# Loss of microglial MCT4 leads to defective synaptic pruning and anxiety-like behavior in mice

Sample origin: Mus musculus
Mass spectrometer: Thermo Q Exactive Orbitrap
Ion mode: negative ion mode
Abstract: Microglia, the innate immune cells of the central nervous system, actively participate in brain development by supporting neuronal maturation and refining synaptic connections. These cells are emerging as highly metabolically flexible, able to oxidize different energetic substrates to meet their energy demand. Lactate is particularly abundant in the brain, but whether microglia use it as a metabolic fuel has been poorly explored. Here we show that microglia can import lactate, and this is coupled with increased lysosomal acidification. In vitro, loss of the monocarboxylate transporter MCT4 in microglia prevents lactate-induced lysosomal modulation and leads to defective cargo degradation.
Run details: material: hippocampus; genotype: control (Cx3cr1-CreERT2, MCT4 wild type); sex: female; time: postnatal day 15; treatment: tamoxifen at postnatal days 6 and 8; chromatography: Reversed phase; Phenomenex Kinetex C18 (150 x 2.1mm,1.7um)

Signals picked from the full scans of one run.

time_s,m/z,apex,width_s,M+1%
50,416.862,2.8e4,2,-
50,402.846,2.7e4,3,-
50,320.900,2.7e4,3,-
50,218.992,2.7e4,2,-
50,390.825,2.5e4,2,-
50,486.807,2.4e4,2,-
50,203.018,2.3e4,3,-
50,364.869,2.3e4,4,-
50,352.848,2.2e4,3,-
50,502.782,2.0e4,2,-
50,320.880,2.0e4,3,-
50,264.028,2.0e4,3,-
50,241.091,1.8e4,7,-
50,257.065,1.7e4,6,-
50,386.872,1.6e4,3,-
50,146.951,1.6e4,5,-
50,434.794,1.5e4,2,-
50,304.905,1.5e4,3,-
50,448.810,1.3e4,2,-
50,352.831,1.3e4,2,-
50,366.846,1.3e4,2,-
50,420.817,1.3e4,2,-
50,282.886,1.1e4,4,-
50,358.877,1.1e4,3,-
50,242.931,9.8e3,4,-
50,270.885,9.8e3,2,-
50,334.859,9.5e4,3,-
50,168.951,8.1e4,4,-
50,306.864,5.8e4,3,-
50,290.890,4.6e4,3,-
50,184.925,4.2e4,4,-
50,268.870,2.7e4,3,-
50,289.067,2.6e4,4,-
50,388.810,2.5e4,3,-
50,372.836,2.5e4,3,-
50,102.961,2.5e4,6,-
50,252.896,2.3e4,3,-
50,322.838,2.1e4,3,-
50,374.851,2.1e4,3,-
50,336.857,2.0e4,3,-
50,302.911,1.9e4,3,-
50,350.854,1.5e4,3,-
50,366.828,1.4e4,2,-
50,228.915,1.2e4,3,-
50,267.963,1.2e4,4,-
50,302.848,7.8e3,3,-
50,191.994,7.8e3,4,-
51,206.928,6.8e4,5,-
51,238.876,4.9e4,3,-
51,304.848,4.6e4,3,-
51,288.874,3.7e4,4,-
51,164.956,3.3e4,13,-
51,214.048,3.2e4,4,-
51,198.074,2.7e4,3,-
51,320.822,2.4e4,3,-
51,172.985,2.4e4,8,-
51,282.866,2.1e4,3,-
51,207.998,1.6e4,13,-
51,274.916,1.6e4,3,-
51,223.972,1.5e4,7,-
51,356.862,1.5e4,2,-
51,190.954,1.4e4,7,-
51,224.900,1.3e4,3,-
51,302.890,1.3e4,4,-
51,300.859,1.3e4,3,-
51,286.874,1.3e4,4,-
51,240.874,1.2e4,2,-
51,251.989,1.2e4,6,-
51,358.799,1.2e4,4,-
51,118.929,1.2e4,3,-
51,218.022,1.1e4,3,-
51,284.885,1.1e4,3,-
51,272.901,1.0e4,3,-
51,102.955,1.0e4,6,-
51,211.059,9.7e3,3,-
51,262.903,9.4e3,5,-
51,205.034,9.1e3,9,-
51,308.863,8.9e3,3,-
51,187.119,8.4e3,4,-
51,256.890,7.7e3,3,-
51,344.840,7.4e3,3,-
51,218.886,7.3e3,4,-
51,238.845,7.1e3,2,-
51,236.861,9.7e4,4,-
51,162.967,9.1e4,53,-
51,178.941,8.1e4,8,-
51,182.909,4.6e4,4,-
51,166.935,4.0e4,5,-
51,178.933,3.9e4,7,-
51,180.930,3.6e4,7,-
51,222.134,3.2e4,5,-
51,192.957,3.1e4,7,-
51,276.853,3.0e4,4,-
51,260.879,3.0e4,5,-
51,123.979,3.0e4,7,-
51,200.923,2.6e4,6,-
51,216.897,2.6e4,5,-
51,220.944,1.9e4,6,-
51,236.917,1.9e4,5,-
51,196.925,1.9e4,6,-
51,238.859,1.9e4,5,-
51,188.902,1.8e4,5,-
51,222.885,1.6e4,4,-
51,230.913,1.5e4,6,-
51,320.843,1.5e4,3,-
51,318.864,1.4e4,4,-
51,134.924,1.3e4,8,-
51,342.825,1.3e4,4,-
51,270.848,1.2e4,4,-
51,232.892,1.2e4,6,-
51,202.912,1.1e4,4,-
51,336.817,1.1e4,3,-
51,326.851,1.0e4,4,-
51,139.974,8.2e3,8,-
51,304.869,8.0e3,4,-
51,118.049,8.0e3,12,-
51,154.914,6.8e3,5,-
51,131.045,6.7e3,49,-
51,130.974,6.5e3,3,-
51,180.939,6.2e3,7,-
52,194.102,4.2e4,5,-
52,204.912,3.5e4,6,-
52,208.118,3.1e4,5,-
52,122.034,2.6e4,5,-
52,198.904,2.3e4,6,-
52,72.968,2.1e4,9,-
52,384.995,1.2e4,7,-
52,168.017,6.5e3,6,-
52,147.029,6.2e3,7,-
52,172.928,1.8e4,9,-
52,254.874,1.4e4,4,-
52,184.946,1.3e4,6,-
52,118.956,1.1e4,7,-
52,244.905,9.1e3,8,-
52,198.961,8.6e3,7,-
53,184.001,2.3e4,8,-
53,214.939,1.1e4,16,-
53,194.876,8.5e3,10,-
53,129.018,3.0e4,7,-
53,182.930,2.2e4,7,-
53,115.002,1.3e4,17,-
53,210.913,1.3e4,11,-
53,303.083,1.2e4,6,-
53,169.985,8.1e3,9,-
53,216.918,7.9e3,7,-
53,256.919,7.5e3,11,-
53,208.985,6.9e3,9,-
53,223.993,6.0e3,7,-
53,175.043,5.4e3,27,-
53,240.889,5.3e3,5,-
53,96.971,4.3e3,6,-
53,204.970,4.2e3,3,-
54,100.984,5.4e4,47,-
54,133.013,5.0e4,18,-
54,150.946,2.8e4,10,-
54,194.936,2.2e4,11,-
54,138.940,1.6e4,7,-
54,153.066,1.1e4,6,-
54,178.962,8.3e3,29,-
54,216.928,8.0e3,7,-
54,238.888,7.4e3,14,-
54,168.972,6.5e3,10,-
54,200.941,5.4e3,8,-
54,90.934,5.4e3,8,-
54,152.935,4.4e3,6,-
54,259.022,2.8e4,22,-
54,168.027,2.4e4,27,-
54,147.048,1.2e4,29,-
54,162.959,1.1e4,12,-
54,369.021,8.4e3,16,-
54,174.917,7.9e3,6,-
54,134.915,7.3e3,6,-
54,237.988,6.7e3,6,-
54,200.911,6.3e3,16,-
54,228.906,6.1e3,15,-
54,175.024,5.4e3,4,-
54,156.954,4.9e3,43,-
54,173.015,4.8e3,3,-
55,161.893,1.3e4,43,-
55,306.076,1.0e4,17,-
55,229.011,9.1e3,12,-
55,105.018,8.1e3,55,-
55,117.018,8.1e3,55,-
55,244.938,4.6e3,10,-
55,100.998,5.3e4,4,-
55,118.950,8.1e3,24,-
56,124.014,1.3e4,8,-
56,136.961,1.0e4,21,-
56,88.986,9.9e3,38,-
56,98.972,4.6e3,32,-
56,164.963,4.0e3,18,-
56,168.042,1.4e4,19,-
56,172.916,1.0e4,11,-
56,154.011,7.4e3,15,-
56,228.993,4.5e3,12,-
57,347.039,6.9e4,24,-
57,226.996,2.0e4,18,-
57,290.944,1.3e4,14,-
57,362.050,1.2e4,26,-
57,387.032,6.8e3,3,-
